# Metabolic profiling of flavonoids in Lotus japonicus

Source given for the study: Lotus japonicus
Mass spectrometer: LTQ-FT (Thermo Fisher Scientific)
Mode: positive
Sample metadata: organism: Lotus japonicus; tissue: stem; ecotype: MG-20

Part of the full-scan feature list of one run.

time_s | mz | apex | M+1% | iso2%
2361 | 599.0707 | 2.5e4 | - | -
2361 | 885.3167 | 2.4e4 | 37 | -
2361 | 222.4332 | 2.0e4 | 43 | -
2361 | 633.3994 | 2.0e4 | 30 | -
2361 | 344.6405 | 1.3e4 | 28 | -
2361 | 718.2733 | 1.1e4 | - | -
2361 | 427.0291 | 1.1e4 | - | -
2361 | 298.0919 | 8.7e3 | - | -
2361 | 505.1382 | 8.4e3 | - | -
2361 | 925.3086 | 7.7e3 | - | -
2361 | 1331.4664 | 1.5e4 | 64 | 62
2361 | 471.3466 | 1.5e4 | - | -
2361 | 627.0328 | 1.4e4 | - | -
2361 | 493.1550 | 1.3e4 | 58 | -
2361 | 827.4416 | 1.1e4 | 45 | -
2361 | 1141.2359 | 1.0e4 | - | -
2361 | 304.6406 | 1.0e4 | - | -
2361 | 858.2081 | 9.1e3 | - | -
2362 | 583.1057 | 2.3e4 | 33 | -
2362 | 895.1006 | 1.8e4 | 49 | -
2362 | 440.0682 | 1.4e4 | - | -
2362 | 633.6855 | 1.1e4 | - | -
2362 | 1151.3950 | 9.5e3 | - | -
2362 | 1323.4720 | 8.1e3 | - | -
2362 | 605.0879 | 7.4e3 | - | -
2363 | 711.1765 | 2.4e4 | - | -
2363 | 807.2338 | 1.2e4 | - | -
2363 | 720.1264 | 1.0e4 | 74 | -
2363 | 894.0919 | 8.3e3 | - | -
2364 | 386.0025 | 2.3e4 | - | -
2364 | 417.0378 | 1.9e4 | - | -
2364 | 609.2673 | 1.7e4 | - | -
2364 | 497.1992 | 1.6e4 | - | -
2364 | 591.1776 | 1.4e4 | - | -
2364 | 775.2053 | 1.0e4 | - | -
2364 | 846.2406 | 8.9e3 | - | -
2365 | 851.2210 | 2.6e4 | 40 | -
2365 | 492.2439 | 1.7e4 | 23 | -
2365 | 425.0322 | 1.4e4 | - | -
2365 | 891.1521 | 9.7e3 | - | -
2366 | 769.2675 | 2.4e4 | 46 | -
2366 | 308.0005 | 2.2e4 | - | -
2366 | 770.2499 | 1.7e4 | - | -
2366 | 712.1799 | 1.0e4 | - | -
2366 | 536.2634 | 1.0e4 | - | -
2366 | 829.2399 | 9.5e3 | - | -
2367 | 764.3121 | 3.0e4 | 36 | -
2367 | 271.1878 | 2.8e4 | - | -
2367 | 688.2420 | 1.0e4 | - | -
2367 | 799.2980 | 9.9e3 | 76 | -
2367 | 1277.5236 | 7.4e3 | - | -
2368 | 794.2998 | 1.3e4 | 69 | -
2368 | 1301.4908 | 7.7e3 | - | -
2369 | 798.2969 | 1.7e4 | 73 | -
2369 | 380.0321 | 1.3e4 | - | -
2369 | 417.8675 | 1.1e4 | - | -
2370 | 249.2059 | 2.4e4 | - | -
2370 | 1363.5326 | 8.0e3 | - | -
2370 | 1426.1021 | 7.9e3 | - | -
2370 | 545.7827 | 7.8e3 | 85 | -
2371 | 813.4627 | 3.1e4 | 55 | -
2371 | 626.7983 | 2.8e4 | 60 | -
2371 | 235.1804 | 2.6e4 | - | -
2371 | 479.7611 | 2.0e4 | 50 | -
2371 | 981.5023 | 1.4e4 | - | -
2371 | 417.8746 | 1.2e4 | 53 | -
2371 | 417.8704 | 1.2e4 | 63 | -
2371 | 417.8795 | 1.1e4 | 55 | -
2371 | 479.7545 | 1.0e4 | 84 | -
2371 | 313.4044 | 7.6e3 | - | -
2372 | 615.3890 | 1.9e4 | 29 | -
2372 | 812.9901 | 1.5e4 | 36 | -
2372 | 941.5091 | 1.5e4 | 56 | -
2372 | 946.5082 | 1.5e4 | - | -
2372 | 1262.1293 | 1.4e4 | 137 | -
2372 | 1264.6055 | 1.4e4 | 166 | -
2372 | 797.4682 | 1.1e4 | - | -
2372 | 418.2107 | 8.6e3 | - | -
2372 | 597.3787 | 8.2e3 | - | -
2372 | 1254.5258 | 7.7e3 | - | -
2373 | 439.3570 | 1.9e4 | 23 | -
2373 | 651.4101 | 1.1e4 | 32 | -
2373 | 457.3676 | 1.1e4 | - | -
2373 | 817.2178 | 1.1e4 | - | -
2374 | 1361.5338 | 1.5e4 | 74 | -
2374 | 783.4523 | 8.5e3 | - | -
2375 | 674.7846 | 7.7e3 | 66 | -
2375 | 666.7984 | 7.5e3 | - | -
2378 | 767.2274 | 1.0e4 | 39 | -
2379 | 791.1942 | 2.8e4 | 31 | 51
2379 | 308.0005 | 1.8e4 | - | -
2379 | 584.2337 | 1.4e4 | - | -
2379 | 783.2004 | 1.3e4 | 30 | -
2380 | 535.2384 | 1.5e4 | - | -
2380 | 785.2648 | 1.1e4 | - | -
2380 | 373.1545 | 1.0e4 | 29 | -
2380 | 795.1894 | 9.7e3 | 40 | -
2382 | 733.2311 | 2.3e4 | 33 | -
2382 | 718.2522 | 1.1e4 | - | -
2382 | 449.1078 | 8.3e3 | - | -
